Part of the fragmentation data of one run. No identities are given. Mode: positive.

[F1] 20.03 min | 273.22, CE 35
(83.06, 4),(86.03, 60),(87.10, 9),(112.11, 43),(113.15, 11),(114.12, 100),(115.07, 42),(130.05, 64),(131.20, 9),(132.11, 44),(133.22, 12),(157.99, 6),(168.16, 10),(169.14, 5),(172.04, 4),(186.09, 63),(187.17, 33),(196.21, 15),(211.11, 4),(214.17, 6),(215.22, 3),(227.24, 46),(228.23, 34),(229.00, 4),(230.99, 13),(232.02, 10),(233.03, 4),(236.88, 5),(251.94, 6),(254.09, 14),(255.10, 28),(256.15, 12),(263.28, 4)

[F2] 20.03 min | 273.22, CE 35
(82.95, 3),(85.25, 4),(86.08, 81),(87.21, 35),(112.10, 68),(113.06, 34),(114.08, 84),(115.16, 71),(126.22, 3),(130.11, 71),(131.14, 33),(132.09, 54),(133.14, 47),(159.30, 3),(168.07, 10),(169.07, 12),(172.23, 5),(186.12, 66),(187.16, 90),(196.11, 23),(197.31, 4),(211.06, 5),(214.05, 5),(215.12, 9),(227.24, 25),(228.29, 100),(229.10, 4),(232.92, 7),(256.06, 23),(256.95, 5)

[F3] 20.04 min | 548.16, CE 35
(282.98, 10),(283.91, 5),(377.02, 4),(378.23, 25),(395.12, 23),(396.14, 100),(478.14, 5),(495.90, 13),(513.06, 5),(514.06, 38),(530.30, 3),(531.60, 24),(539.90, 3)

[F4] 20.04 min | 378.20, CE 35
(120.06, 4),(146.06, 28),(159.22, 6),(173.26, 5),(174.14, 56),(191.12, 5),(192.18, 9),(198.19, 7),(202.15, 11),(220.19, 5),(237.13, 5),(273.10, 3),(304.24, 10),(309.16, 7),(310.07, 4),(318.19, 30),(319.27, 4),(332.23, 13),(333.08, 4),(336.97, 9),(341.83, 10),(346.34, 5),(350.37, 18),(354.76, 3),(355.79, 8),(360.03, 18),(361.17, 3),(364.68, 100),(369.01, 8),(369.78, 41)

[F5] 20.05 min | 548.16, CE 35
(283.34, 14),(284.33, 13),(377.36, 3),(378.41, 14),(379.11, 25),(395.23, 11),(396.36, 66),(397.15, 100),(479.06, 4),(497.05, 16),(514.01, 9),(515.01, 67),(532.19, 28),(532.86, 20),(540.79, 4)

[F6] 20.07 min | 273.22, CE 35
(83.11, 4),(86.09, 91),(87.20, 17),(112.07, 82),(113.23, 18),(114.10, 10),(115.11, 4),(130.03, 83),(131.15, 25),(132.13, 68),(133.20, 20),(158.04, 6),(168.10, 17),(169.21, 8),(172.33, 3),(186.16, 100),(187.22, 42),(196.12, 10),(214.26, 11),(227.25, 68),(228.39, 48),(255.26, 7)

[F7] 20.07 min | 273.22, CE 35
(83.07, 6),(84.09, 3),(86.06, 82),(87.18, 32),(112.04, 67),(113.19, 33),(114.33, 5),(130.02, 73),(131.08, 42),(132.15, 57),(133.21, 38),(168.14, 13),(169.22, 18),(172.24, 3),(186.15, 82),(187.15, 100),(196.29, 3),(197.25, 4),(214.05, 3),(215.30, 8),(227.31, 32),(228.35, 83),(256.09, 4)

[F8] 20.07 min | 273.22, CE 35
(83.05, 4),(86.13, 54),(87.13, 50),(88.14, 16),(112.15, 36),(113.10, 47),(114.09, 22),(115.21, 4),(130.05, 33),(131.10, 60),(132.12, 58),(133.12, 34),(134.03, 24),(168.38, 6),(169.16, 17),(170.11, 12),(173.13, 3),(186.18, 23),(187.15, 100),(188.14, 71),(197.12, 7),(198.15, 4),(216.11, 6),(227.21, 3),(228.23, 47),(229.32, 91),(256.68, 6)

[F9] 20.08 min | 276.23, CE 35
(84.14, 4),(86.06, 27),(87.17, 40),(88.08, 33),(89.15, 6),(112.01, 21),(113.12, 39),(114.10, 32),(115.14, 14),(130.07, 20),(131.11, 57),(132.16, 62),(133.05, 52),(134.18, 28),(135.25, 9),(170.11, 19),(171.18, 12),(174.30, 4),(186.13, 4),(187.08, 20),(188.13, 78),(189.22, 100),(198.20, 3),(199.21, 4),(216.07, 9),(217.16, 10),(229.35, 33),(230.25, 86),(234.93, 11),(258.29, 4)

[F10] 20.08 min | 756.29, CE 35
(472.25, 7),(480.21, 11),(519.29, 4),(589.24, 6),(591.22, 4),(607.26, 8),(617.20, 36),(635.23, 65),(710.28, 12),(720.27, 17),(738.23, 100)

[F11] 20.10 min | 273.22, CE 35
(83.07, 4),(86.10, 83),(87.19, 22),(112.13, 64),(113.10, 14),(130.13, 83),(131.16, 27),(132.12, 69),(133.18, 14),(159.17, 3),(168.16, 25),(172.08, 3),(186.14, 100),(187.15, 36),(196.04, 4),(214.21, 7),(227.25, 61),(228.30, 46)

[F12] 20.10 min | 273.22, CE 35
(83.07, 3),(86.12, 82),(87.19, 30),(112.09, 60),(113.08, 26),(130.04, 60),(131.06, 40),(132.11, 56),(133.19, 35),(158.04, 3),(168.09, 11),(169.15, 15),(186.17, 78),(187.20, 100),(196.12, 6),(197.01, 4),(214.31, 8),(215.21, 7),(227.23, 32),(228.29, 96)

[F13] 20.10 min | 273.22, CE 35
(86.10, 53),(87.14, 48),(88.22, 16),(112.06, 34),(113.25, 49),(114.17, 13),(130.14, 40),(131.16, 73),(132.13, 47),(133.07, 38),(134.22, 31),(159.16, 4),(168.15, 6),(169.28, 9),(170.17, 13),(173.31, 3),(174.23, 4),(186.19, 25),(187.17, 72),(188.17, 89),(215.15, 8),(216.27, 9),(228.24, 29),(229.37, 100),(257.09, 10)

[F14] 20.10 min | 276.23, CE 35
(86.01, 28),(87.09, 38),(88.10, 35),(89.07, 6),(112.18, 24),(113.16, 39),(114.04, 32),(115.18, 7),(130.08, 17),(131.11, 42),(132.06, 54),(133.09, 49),(134.09, 29),(135.23, 7),(169.07, 6),(170.10, 16),(171.24, 13),(174.20, 5),(186.09, 3),(187.16, 31),(188.13, 84),(189.25, 87),(199.16, 5),(217.22, 10),(229.32, 39),(230.33, 100)

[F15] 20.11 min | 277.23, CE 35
(84.08, 4),(85.13, 8),(86.16, 29),(87.17, 35),(88.07, 47),(89.14, 28),(112.18, 12),(113.11, 41),(114.14, 51),(115.09, 22),(116.03, 12),(117.25, 3),(130.13, 7),(131.10, 35),(132.07, 55),(133.14, 50),(134.10, 35),(135.11, 24),(136.23, 7),(160.09, 3),(170.17, 7),(171.30, 27),(172.13, 13),(187.20, 8),(188.16, 45),(189.23, 100),(190.16, 73),(199.22, 9),(200.20, 6),(204.92, 17),(217.14, 10),(218.24, 10),(229.39, 4),(230.34, 44),(231.26, 83),(259.04, 11)

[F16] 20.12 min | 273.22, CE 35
(86.10, 89),(87.12, 14),(112.04, 67),(113.12, 16),(130.14, 98),(131.13, 20),(132.21, 60),(133.14, 17),(168.06, 20),(169.12, 6),(172.31, 7),(186.04, 100),(187.20, 53),(214.09, 12),(215.20, 5),(227.27, 74),(228.32, 42)

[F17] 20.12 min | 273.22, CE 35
(83.03, 3),(86.08, 55),(87.12, 35),(112.09, 46),(113.13, 35),(130.08, 53),(131.18, 39),(132.14, 47),(133.22, 32),(168.14, 12),(169.15, 19),(172.25, 4),(186.13, 56),(187.25, 100),(196.73, 6),(214.21, 8),(215.11, 14),(227.21, 19),(228.35, 93)

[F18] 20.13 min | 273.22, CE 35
(86.10, 62),(87.11, 48),(88.11, 14),(112.07, 40),(113.09, 46),(114.13, 23),(130.10, 42),(131.13, 60),(132.16, 65),(133.10, 44),(134.23, 23),(158.86, 3),(168.11, 7),(169.13, 15),(170.15, 15),(173.22, 5),(186.13, 37),(187.15, 99),(188.18, 86),(197.15, 5),(215.20, 7),(216.20, 8),(228.23, 48),(229.27, 100)

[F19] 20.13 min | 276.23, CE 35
(86.20, 31),(87.15, 46),(88.16, 38),(89.17, 9),(112.09, 19),(113.18, 33),(114.16, 34),(115.12, 13),(130.14, 14),(131.10, 59),(132.16, 60),(133.13, 58),(134.16, 35),(135.18, 8),(161.03, 4),(169.19, 4),(170.18, 14),(171.16, 10),(174.27, 4),(187.07, 19),(188.12, 100),(189.24, 87),(198.38, 5),(216.09, 3),(217.10, 9),(229.29, 28),(230.33, 91),(234.95, 3)

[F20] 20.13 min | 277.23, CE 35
(86.13, 13),(87.10, 42),(88.17, 45),(89.19, 24),(112.08, 9),(113.20, 24),(114.18, 40),(115.16, 21),(116.11, 8),(130.28, 6),(131.20, 33),(132.10, 57),(133.12, 53),(134.23, 42),(135.24, 17),(136.20, 6),(170.18, 8),(171.17, 17),(172.21, 12),(175.27, 5),(187.13, 5),(188.11, 35),(189.24, 89),(190.26, 52),(198.91, 4),(200.05, 3),(204.94, 8),(217.15, 6),(218.15, 10),(229.65, 6),(230.33, 45),(231.27, 100)

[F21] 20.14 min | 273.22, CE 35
(82.98, 4),(86.15, 70),(87.14, 20),(112.06, 61),(113.16, 17),(130.09, 62),(131.12, 22),(132.09, 58),(133.13, 15),(168.18, 16),(169.20, 7),(172.25, 7),(186.08, 100),(187.18, 40),(196.08, 8),(214.10, 9),(215.01, 4),(227.22, 57),(228.33, 49)

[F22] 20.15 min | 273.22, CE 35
(83.11, 5),(86.06, 73),(87.12, 25),(112.14, 54),(113.19, 32),(130.10, 64),(131.10, 40),(132.08, 50),(133.12, 43),(168.11, 7),(169.12, 14),(172.26, 4),(186.11, 70),(187.15, 100),(197.14, 3),(214.28, 5),(215.02, 6),(227.21, 28),(228.22, 73)

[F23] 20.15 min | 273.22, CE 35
(86.05, 56),(87.16, 51),(88.08, 28),(112.06, 41),(113.06, 57),(114.13, 25),(129.99, 51),(131.04, 62),(132.15, 81),(133.20, 37),(134.16, 16),(168.04, 6),(169.24, 16),(170.17, 11),(173.16, 5),(186.12, 23),(187.16, 100),(188.23, 99),(198.04, 4),(214.14, 5),(215.18, 11),(216.14, 10),(227.31, 6),(228.26, 31),(229.25, 90)

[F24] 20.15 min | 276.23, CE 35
(86.10, 23),(87.09, 42),(88.12, 28),(89.18, 5),(112.07, 17),(113.11, 37),(114.11, 25),(115.21, 15),(130.09, 19),(131.17, 40),(132.17, 45),(133.18, 46),(134.14, 29),(135.11, 13),(169.22, 5),(170.07, 15),(170.98, 12),(173.24, 4),(187.04, 20),(188.18, 77),(189.26, 86),(198.04, 4),(216.28, 7),(229.25, 34),(230.30, 100)

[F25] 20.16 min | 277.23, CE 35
(85.13, 5),(86.10, 15),(87.13, 42),(88.22, 56),(89.08, 21),(90.10, 4),(112.00, 6),(113.16, 21),(114.14, 32),(115.08, 19),(116.17, 10),(130.06, 7),(131.13, 43),(132.09, 66),(133.13, 49),(134.05, 41),(135.20, 21),(136.06, 10),(170.27, 5),(171.23, 19),(172.13, 9),(175.23, 4),(187.98, 43),(189.22, 80),(190.21, 57),(199.18, 4),(204.97, 10),(215.74, 4),(217.19, 4),(218.12, 15),(230.33, 47),(231.29, 100),(259.15, 11)

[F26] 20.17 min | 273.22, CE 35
(83.03, 6),(83.97, 6),(86.11, 93),(87.16, 17),(112.06, 68),(113.19, 20),(130.14, 98),(131.12, 18),(132.20, 65),(133.13, 18),(168.09, 16),(169.23, 4),(172.20, 6),(186.20, 100),(187.16, 51),(196.20, 4),(215.10, 5),(227.19, 50),(228.30, 46)

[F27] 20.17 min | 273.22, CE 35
(83.08, 3),(86.08, 69),(87.19, 33),(112.10, 57),(113.08, 28),(130.11, 72),(131.09, 41),(132.10, 57),(133.18, 32),(158.13, 4),(168.11, 6),(169.17, 13),(172.16, 3),(186.15, 69),(187.22, 100),(195.93, 4),(197.05, 6),(214.19, 5),(215.13, 8),(227.40, 26),(228.27, 83)

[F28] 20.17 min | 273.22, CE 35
(86.07, 46),(87.17, 47),(88.16, 14),(112.10, 40),(113.21, 49),(114.18, 17),(130.07, 52),(131.10, 49),(132.11, 55),(133.12, 45),(134.20, 16),(168.22, 5),(169.22, 12),(170.10, 10),(172.39, 3),(173.15, 4),(186.08, 28),(187.09, 78),(188.13, 85),(196.99, 7),(215.23, 4),(228.18, 43),(229.32, 100)

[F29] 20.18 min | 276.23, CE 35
(86.10, 33),(87.10, 39),(88.14, 33),(89.22, 6),(112.19, 16),(113.16, 41),(114.09, 31),(115.10, 8),(130.07, 16),(131.09, 45),(132.13, 65),(133.09, 34),(134.08, 30),(135.16, 13),(169.22, 3),(170.14, 17),(171.22, 18),(174.23, 5),(186.23, 5),(187.26, 25),(188.15, 89),(189.21, 71),(199.24, 4),(216.11, 4),(217.14, 6),(229.33, 31),(230.37, 100),(234.99, 3)

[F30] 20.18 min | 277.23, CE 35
(86.05, 17),(87.11, 43),(88.17, 60),(89.04, 19),(112.96, 48),(114.11, 50),(115.14, 33),(116.07, 5),(130.10, 9),(131.10, 55),(132.13, 55),(133.23, 61),(134.16, 57),(135.20, 26),(136.22, 8),(159.99, 4),(171.22, 10),(172.20, 7),(173.96, 4),(175.27, 5),(187.11, 10),(188.17, 40),(189.14, 100),(190.14, 77),(200.15, 4),(205.06, 9),(216.33, 4),(217.08, 13),(218.12, 4),(230.23, 48),(231.35, 98),(259.12, 10)

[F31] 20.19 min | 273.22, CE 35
(86.14, 75),(87.15, 17),(112.13, 61),(113.06, 17),(130.04, 71),(131.16, 15),(132.10, 61),(133.11, 12),(168.13, 9),(169.10, 7),(186.12, 100),(187.21, 35),(215.23, 7),(227.24, 58),(228.31, 40)

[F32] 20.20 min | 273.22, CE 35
(86.06, 69),(87.15, 37),(112.07, 55),(113.23, 30),(130.07, 66),(131.06, 40),(132.13, 53),(133.16, 44),(168.15, 8),(169.12, 12),(173.08, 4),(186.24, 56),(187.13, 95),(197.08, 5),(215.16, 14),(227.42, 17),(228.23, 100)

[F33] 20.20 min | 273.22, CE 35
(84.14, 4),(85.04, 4),(86.12, 61),(87.17, 57),(88.09, 20),(112.16, 51),(113.14, 53),(114.10, 20),(130.14, 45),(131.05, 59),(132.13, 71),(133.27, 52),(134.21, 20),(158.88, 4),(168.26, 4),(169.15, 15),(170.17, 19),(173.14, 5),(174.28, 4),(186.11, 26),(187.12, 100),(188.19, 99),(198.02, 7),(215.09, 4),(216.20, 10),(227.33, 8),(228.34, 51),(229.36, 75),(265.74, 4)

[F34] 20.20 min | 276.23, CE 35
(86.08, 39),(87.14, 43),(88.12, 39),(89.19, 9),(112.10, 18),(113.12, 49),(114.06, 34),(115.16, 11),(130.14, 19),(131.09, 46),(132.16, 63),(133.13, 42),(134.18, 40),(135.14, 15),(159.89, 5),(169.44, 5),(170.22, 19),(171.09, 9),(175.31, 3),(187.20, 31),(188.21, 85),(189.16, 79),(198.82, 5),(216.08, 5),(217.07, 8),(228.46, 4),(229.27, 31),(230.26, 100),(234.91, 3),(258.06, 5)

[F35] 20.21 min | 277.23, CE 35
(86.12, 26),(87.17, 36),(88.16, 43),(89.11, 19),(90.26, 5),(112.22, 9),(113.08, 38),(114.11, 45),(115.09, 16),(116.18, 5),(130.40, 9),(131.11, 34),(132.15, 56),(133.19, 57),(134.17, 35),(135.07, 26),(136.12, 9),(151.18, 5),(170.20, 8),(171.13, 23),(172.09, 14),(175.26, 8),(186.79, 5),(188.20, 41),(189.18, 100),(190.25, 60),(205.01, 30),(215.20, 5),(217.06, 16),(218.10, 7),(219.20, 4),(230.14, 51),(231.33, 90),(232.31, 4),(236.00, 6),(259.17, 16)

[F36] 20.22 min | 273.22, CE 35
(86.11, 64),(87.15, 11),(112.14, 59),(113.11, 11),(130.10, 66),(131.17, 18),(132.13, 67),(133.19, 14),(168.09, 11),(169.17, 8),(186.15, 100),(187.12, 36),(196.04, 5),(214.16, 4),(227.24, 52),(228.35, 44)

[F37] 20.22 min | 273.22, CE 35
(83.17, 5),(84.06, 3),(86.16, 63),(87.20, 36),(112.03, 66),(113.18, 35),(130.05, 67),(131.26, 41),(132.16, 56),(133.17, 33),(157.99, 4),(168.09, 12),(169.11, 18),(172.12, 3),(173.30, 3),(186.13, 56),(187.21, 100),(196.17, 10),(197.10, 6),(215.06, 10),(227.20, 13),(228.28, 86)

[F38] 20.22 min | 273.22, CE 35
(84.07, 5),(86.05, 63),(87.20, 50),(88.30, 12),(112.12, 33),(113.18, 49),(114.18, 20),(130.16, 39),(131.20, 72),(132.24, 64),(133.23, 50),(134.12, 16),(169.15, 15),(170.21, 11),(173.56, 4),(174.27, 4),(186.06, 21),(187.15, 100),(188.19, 82),(197.14, 11),(215.38, 9),(216.12, 3),(228.28, 39),(229.34, 100)

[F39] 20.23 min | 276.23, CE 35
(84.03, 3),(86.07, 27),(87.13, 35),(88.11, 42),(89.12, 6),(112.11, 12),(113.20, 38),(114.13, 31),(115.09, 8),(129.98, 18),(131.11, 37),(132.10, 49),(133.10, 40),(134.13, 31),(135.18, 14),(169.06, 6),(170.11, 17),(171.08, 10),(187.23, 27),(188.16, 70),(189.15, 85),(198.15, 5),(216.18, 7),(217.16, 8),(229.29, 31),(230.28, 100),(235.03, 19),(253.03, 5),(258.17, 9)

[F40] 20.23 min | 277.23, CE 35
(86.12, 17),(87.20, 34),(88.06, 38),(89.22, 19),(112.04, 8),(113.07, 32),(114.08, 32),(115.14, 17),(116.12, 9),(130.21, 13),(131.16, 40),(132.13, 48),(133.12, 55),(134.10, 39),(135.27, 13),(136.30, 12),(170.05, 9),(171.16, 16),(172.23, 6),(183.14, 5),(187.23, 11),(188.14, 22),(189.16, 93),(190.19, 49),(204.99, 52),(215.28, 6),(217.20, 14),(218.18, 7),(230.28, 39),(231.29, 100),(232.14, 6),(235.38, 7),(236.00, 8),(247.09, 8),(249.03, 5),(259.08, 57)

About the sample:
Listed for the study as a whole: Physcomitrium patens, blank sample
Acquired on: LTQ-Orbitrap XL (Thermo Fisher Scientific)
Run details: treatment: 14C treatment; tissue: gametophore; organism: Physcomitrium patens
Data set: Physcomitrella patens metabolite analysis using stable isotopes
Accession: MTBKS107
